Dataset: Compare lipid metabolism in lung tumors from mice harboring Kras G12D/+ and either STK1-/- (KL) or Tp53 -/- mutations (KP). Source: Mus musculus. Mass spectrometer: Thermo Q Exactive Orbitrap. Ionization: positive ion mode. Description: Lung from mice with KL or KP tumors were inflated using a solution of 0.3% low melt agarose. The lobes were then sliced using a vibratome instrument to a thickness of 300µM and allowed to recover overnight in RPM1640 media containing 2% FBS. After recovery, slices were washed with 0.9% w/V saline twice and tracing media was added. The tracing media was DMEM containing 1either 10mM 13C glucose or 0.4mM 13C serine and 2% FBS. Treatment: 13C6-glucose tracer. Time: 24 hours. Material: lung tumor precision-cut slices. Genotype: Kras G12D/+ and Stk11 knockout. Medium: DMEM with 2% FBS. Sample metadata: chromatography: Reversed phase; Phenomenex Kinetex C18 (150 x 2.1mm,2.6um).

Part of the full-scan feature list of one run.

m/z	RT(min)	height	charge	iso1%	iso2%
293.209	5.74	2.6e6	1	13	4
253.216	5.74	2.0e6	1	17	-
312.217	5.74	1.3e6	1	17	-
294.206	5.74	8.1e5	1	14	-
327.232	5.74	1.1e6	1	24	-
321.149	5.74	8.5e5	1	18	-
388.306	5.74	8.4e5	1	23	-
688.463	5.75	3.0e6	1	44	7
514.395	5.75	1.9e6	1	26	5
693.418	5.75	1.4e6	1	43	-
303.232	5.80	5.2e6	1	21	2
470.369	5.80	1.9e6	1	24	4
343.225	5.80	1.7e6	1	28	-
327.078	5.81	2.0e6	1	18	-
427.353	5.81	1.1e6	1	25	-
279.195	5.83	8.2e5	1	15	-
355.152	5.85	2.2e6	1	13	-
253.214	5.85	2.0e6	-	-	-
328.215	5.85	1.9e6	1	15	7
426.342	5.85	1.7e6	1	20	-
344.279	5.85	9.6e5	-	-	-
323.267	5.86	1.6e6	1	17	-
350.305	5.88	9.3e5	1	24	-
702.479	5.88	6.1e6	1	44	-
748.541	5.88	1.2e6	1	24	-
528.411	5.88	8.1e5	1	26	-
707.434	5.89	3.1e6	1	44	-
644.494	5.89	1.0e6	1	36	-
352.321	5.89	9.3e5	1	23	-
291.195	5.90	3.1e6	1	20	-
386.326	5.90	8.9e5	1	24	-
532.384	5.91	1.3e6	1	29	-
382.316	5.91	1.2e6	-	-	-
616.177	5.91	8.6e5	1	38	-
304.300	5.92	7.3e6	1	22	2
600.468	5.92	2.1e6	1	29	7
341.305	5.92	1.1e6	1	23	-
355.284	5.92	9.5e5	1	28	-
680.425	5.92	9.3e5	1	34	-
285.290	5.93	8.1e6	1	18	1
556.442	5.93	3.5e6	1	29	6
297.240	5.93	2.5e6	1	12	-
704.515	5.93	2.4e6	1	37	8
372.241	5.93	2.1e6	1	16	6
636.399	5.93	1.4e6	1	29	-
355.215	5.94	7.4e6	1	16	5
292.284	5.94	4.9e6	1	18	-
377.197	5.94	3.7e6	1	17	4
592.372	5.94	1.8e6	1	27	-
399.179	5.94	1.6e6	1	16	-
490.293	5.94	1.1e6	-	-	-
484.384	5.94	9.2e5	1	24	-
512.416	5.94	6.5e6	1	26	4
473.345	5.94	1.2e6	1	24	-
548.346	5.95	3.0e6	1	24	6
321.263	5.95	1.1e6	1	20	-
341.266	5.95	1.0e6	1	18	-
504.320	5.96	8.4e6	1	26	5
421.223	5.96	5.7e6	1	19	4
660.489	5.96	3.4e6	1	32	7
465.249	5.96	2.9e6	1	22	5
399.241	5.96	1.6e6	1	18	-
407.336	5.96	1.3e6	1	27	-
385.292	5.96	1.2e6	1	18	-
443.205	5.96	1.1e6	1	22	-
363.310	5.97	6.5e6	1	20	2
429.318	5.97	2.1e6	1	21	-
443.267	5.97	8.7e5	1	22	-
325.237	5.98	2.8e6	1	20	-
366.300	5.98	2.2e6	1	23	-
440.358	5.98	9.1e5	1	21	-
293.211	5.98	8.5e5	1	20	-
343.154	6.01	1.3e6	1	24	-
616.463	6.01	3.7e6	1	33	6
437.374	6.01	1.3e6	1	27	-
311.258	6.01	9.8e5	1	21	-
365.136	6.01	9.5e5	1	18	-
299.258	6.02	1.4e6	-	-	-
277.237	6.03	1.6e6	1	15	-
274.274	6.03	1.1e6	1	17	-
268.227	6.04	2.5e6	1	16	-
335.165	6.04	2.0e6	1	18	-
269.247	6.04	8.5e5	1	18	-
288.253	6.05	1.8e6	1	17	-
357.147	6.05	1.3e6	1	17	-
572.437	6.06	3.8e6	1	30	5
490.293	6.06	3.3e6	1	24	4
706.437	6.06	9.1e5	-	-	-
441.369	6.07	2.0e6	1	23	4
368.316	6.08	1.4e6	-	-	-
269.211	6.08	9.7e5	1	16	-
413.230	6.08	9.7e5	1	17	-
440.268	6.10	1.4e6	1	20	-
528.411	6.11	4.0e6	1	28	5
546.309	6.15	1.4e6	1	24	-
484.384	6.16	3.9e6	1	25	4
291.253	6.16	8.1e5	1	16	-
489.298	6.17	2.1e6	1	19	-
355.224	6.20	2.6e6	1	19	-
725.408	6.20	1.3e6	1	48	11
720.453	6.21	2.5e6	-	-	-
440.358	6.22	3.7e6	1	21	3
417.336	6.22	2.8e6	1	30	5
421.232	6.22	2.2e6	1	21	-
289.154	6.22	1.8e6	1	12	-
354.231	6.22	1.0e6	1	14	47
299.162	6.22	1.0e6	1	14	-
533.337	6.22	8.9e5	1	25	-
509.287	6.23	8.5e5	-	-	-
337.273	6.24	2.4e6	1	23	-
383.204	6.24	1.7e6	1	17	-
361.222	6.25	6.7e6	1	21	2
313.143	6.25	2.6e6	1	19	-
259.154	6.25	1.6e6	1	13	-
335.125	6.25	1.1e6	1	18	-
458.292	6.26	1.4e6	1	22	-
361.273	6.26	1.2e6	1	23	-
385.273	6.26	1.2e6	1	28	-
532.384	6.26	8.6e5	1	34	-
621.303	6.26	8.3e5	1	33	-
603.293	6.27	1.6e6	1	31	8
476.303	6.27	1.3e6	1	22	-
718.531	6.28	1.0e6	1	36	-
340.284	6.28	8.8e5	1	19	-
627.293	6.28	8.6e5	1	35	-
721.450	6.29	3.2e6	1	44	-
396.332	6.29	2.7e6	1	22	-
492.308	6.29	2.5e6	1	24	-
716.494	6.29	7.3e6	1	45	10
546.283	6.29	1.0e6	1	28	-
298.347	6.30	7.8e6	1	20	2
279.159	6.30	6.8e6	1	16	1
301.141	6.30	3.4e6	1	18	-
471.318	6.30	2.7e6	1	23	9
490.290	6.30	1.8e6	1	21	-
570.283	6.30	1.3e6	1	29	-
273.185	6.31	3.9e6	1	17	-
281.247	6.31	1.1e6	1	18	-
339.289	6.32	1.0e6	1	20	-
674.505	6.33	1.8e6	1	36	7
349.181	6.34	1.7e6	1	20	-
596.356	6.34	1.5e6	1	31	-
352.306	6.35	1.3e6	1	17	-
734.468	6.36	6.5e6	-	-	-
335.279	6.36	1.7e6	1	18	-
739.423	6.36	1.7e6	1	47	-
674.484	6.36	1.4e6	1	43	10
618.421	6.36	1.0e6	1	35	-
531.269	6.36	1.0e6	1	20	-
630.478	6.37	2.9e6	1	33	6
539.277	6.37	2.5e6	1	34	-
509.287	6.37	2.2e6	1	24	-
557.287	6.37	2.1e6	1	32	7
491.277	6.37	1.7e6	1	28	-
515.277	6.37	1.1e6	1	25	-
546.400	6.37	1.1e6	1	32	-
579.269	6.38	1.2e6	1	35	-
533.287	6.38	8.7e5	1	32	-
393.308	6.39	5.7e6	1	23	4
610.371	6.39	2.3e6	1	32	8
348.290	6.41	1.0e6	1	23	-
586.452	6.43	3.7e6	1	31	5
325.237	6.43	3.0e6	1	21	-
293.211	6.43	2.0e6	1	18	-
564.374	6.43	1.3e6	-	-	-
735.467	6.44	4.9e6	1	40	12
282.243	6.44	2.9e6	1	18	-
291.253	6.44	2.7e6	1	17	-
420.311	6.44	1.2e6	1	27	-
542.324	6.45	2.2e6	1	28	6
490.290	6.47	8.5e6	1	24	4
471.318	6.47	8.1e6	1	24	8
416.337	6.47	2.9e6	1	23	4
481.352	6.47	1.3e6	1	40	-
299.305	6.47	1.2e6	-	-	-
483.358	6.47	1.0e6	-	-	-
479.345	6.48	1.3e6	-	-	-
478.342	6.48	1.1e6	-	-	-
493.300	6.48	9.8e5	-	-	-
477.338	6.48	8.8e5	-	-	-
368.316	6.49	9.8e5	-	-	-
542.426	6.49	4.1e6	1	27	5
555.293	6.49	3.9e6	1	27	5
573.303	6.49	1.8e6	1	22	6
558.303	6.49	1.0e6	-	-	-
595.285	6.50	9.5e5	1	30	-
632.437	6.52	2.6e6	1	40	-
276.290	6.52	2.6e6	1	16	-
372.347	6.52	1.6e6	1	21	-
366.300	6.52	1.4e6	1	20	-
356.246	6.52	1.3e6	1	18	8
281.245	6.52	9.8e5	1	14	-
354.336	6.52	8.1e5	1	25	-
398.326	6.54	3.5e6	1	24	3
497.334	6.54	2.7e6	1	20	3
637.392	6.54	1.4e6	-	-	-
638.402	6.54	1.0e6	1	43	8
560.416	6.55	3.2e6	1	34	6
496.330	6.56	1.8e6	-	-	-
565.371	6.56	1.7e6	1	32	6
